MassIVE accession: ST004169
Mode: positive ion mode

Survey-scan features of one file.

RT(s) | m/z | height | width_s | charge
125 | 730.537 | 4.4e5 | 38 | -
125 | 187.144 | 4.2e5 | 14 | -
125 | 792.552 | 2.8e5 | 38 | -
125 | 770.568 | 2.2e5 | 42 | -
125 | 850.594 | 1.7e5 | 18 | -
125 | 192.123 | 1.3e5 | 18 | -
125 | 168.102 | 1.1e5 | 29 | -
125 | 186.084 | 9.9e4 | 20 | -
125 | 234.124 | 9.1e4 | 22 | -
127 | 84.396 | 6.9e5 | 7 | -
127 | 740.522 | 2.9e5 | 39 | 1
127 | 802.594 | 2.8e5 | 25 | 1
127 | 200.164 | 2.4e5 | 27 | -
127 | 234.097 | 2.4e5 | 14 | -
127 | 178.086 | 2.1e5 | 16 | -
127 | 198.112 | 1.4e5 | 34 | -
127 | 173.081 | 1.4e5 | 27 | -
127 | 213.076 | 1.4e5 | 22 | -
127 | 827.598 | 1.1e5 | 17 | -
127 | 84.172 | 9.6e4 | 33 | -
129 | 124.076 | 7.1e5 | 17 | -
129 | 142.086 | 6.6e5 | 18 | -
129 | 812.609 | 5.1e5 | 83 | -
129 | 264.069 | 4.6e5 | 20 | -
129 | 663.453 | 4.2e5 | 23 | 1
129 | 744.553 | 3.9e5 | 42 | -
129 | 233.005 | 3.8e5 | 11 | -
129 | 766.535 | 3.4e5 | 28 | -
129 | 165.048 | 3.0e5 | 9 | -
129 | 244.043 | 2.9e5 | 13 | -
129 | 208.154 | 2.2e5 | 31 | -
129 | 84.061 | 2.0e5 | 11 | -
129 | 182.118 | 1.8e5 | 27 | -
129 | 210.116 | 1.4e5 | 15 | -
129 | 212.149 | 1.4e5 | 25 | -
129 | 183.113 | 1.3e5 | 29 | -
129 | 797.587 | 1.2e5 | 42 | -
129 | 204.069 | 1.1e5 | 39 | -
129 | 89.841 | 9.4e4 | 31 | -
130 | 84.081 | 6.2e5 | 22 | -
130 | 733.556 | 5.2e5 | 48 | -
130 | 114.092 | 5.0e5 | 55 | -
130 | 204.159 | 3.1e5 | 32 | -
130 | 257.005 | 1.9e5 | 9 | -
130 | 102.092 | 1.8e5 | 24 | -
130 | 801.581 | 1.7e5 | 13 | -
130 | 793.556 | 1.4e5 | 48 | -
130 | 421.317 | 1.3e5 | 33 | -
130 | 86.727 | 1.2e5 | 18 | -
130 | 84.507 | 1.2e5 | 46 | -
130 | 92.508 | 1.0e5 | 33 | -
130 | 87.287 | 9.8e4 | 37 | -
132 | 89.729 | 6.1e5 | 16 | -
132 | 274.128 | 5.9e5 | 36 | -
132 | 87.063 | 4.4e5 | 48 | -
132 | 136.022 | 3.0e5 | 20 | -
132 | 204.123 | 2.6e5 | 68 | -
132 | 731.541 | 2.5e5 | 34 | -
132 | 84.058 | 2.0e5 | 20 | -
132 | 87.175 | 1.9e5 | 13 | -
132 | 716.522 | 1.7e5 | 33 | 1
132 | 769.556 | 1.6e5 | 35 | -
132 | 276.090 | 1.4e5 | 18 | -
132 | 322.149 | 1.3e5 | 29 | -
132 | 233.138 | 1.1e5 | 16 | -
134 | 144.138 | 3.8e5 | 13 | -
134 | 130.123 | 2.6e5 | 15 | -
134 | 127.062 | 2.5e5 | 27 | -
134 | 151.096 | 2.3e5 | 31 | -
134 | 150.055 | 1.9e5 | 16 | -
134 | 172.052 | 1.5e5 | 9 | -
136 | 186.149 | 6.2e5 | 40 | -
136 | 826.594 | 1.9e5 | 30 | -
136 | 203.139 | 1.7e5 | 29 | -
136 | 110.060 | 1.6e5 | 11 | -
136 | 767.539 | 1.5e5 | 23 | -
136 | 128.143 | 8.8e4 | 28 | -
138 | 84.396 | 7.5e5 | 28 | -
138 | 89.729 | 5.8e5 | 18 | -
138 | 202.107 | 3.8e5 | 36 | -
138 | 768.553 | 3.1e5 | 42 | -
138 | 146.154 | 1.2e5 | 41 | -
138 | 262.110 | 9.6e4 | 13 | -
138 | 82.049 | 8.6e4 | 56 | -
140 | 101.071 | 2.9e5 | 42 | -
140 | 211.119 | 2.7e5 | 22 | -
140 | 182.081 | 1.8e5 | 18 | -
140 | 214.107 | 1.7e5 | 25 | -
140 | 168.123 | 1.3e5 | 33 | -
140 | 444.180 | 1.3e5 | 37 | -
140 | 794.566 | 1.2e5 | 39 | -
140 | 89.842 | 8.3e4 | 37 | -
142 | 171.065 | 7.0e5 | 33 | -
142 | 88.076 | 5.3e5 | 31 | -
142 | 788.607 | 3.4e5 | 76 | -
142 | 251.175 | 3.4e5 | 48 | -
142 | 111.056 | 2.4e5 | 28 | -
142 | 772.584 | 2.3e5 | 50 | -
142 | 412.151 | 1.5e5 | 18 | -
142 | 746.567 | 1.3e5 | 39 | -
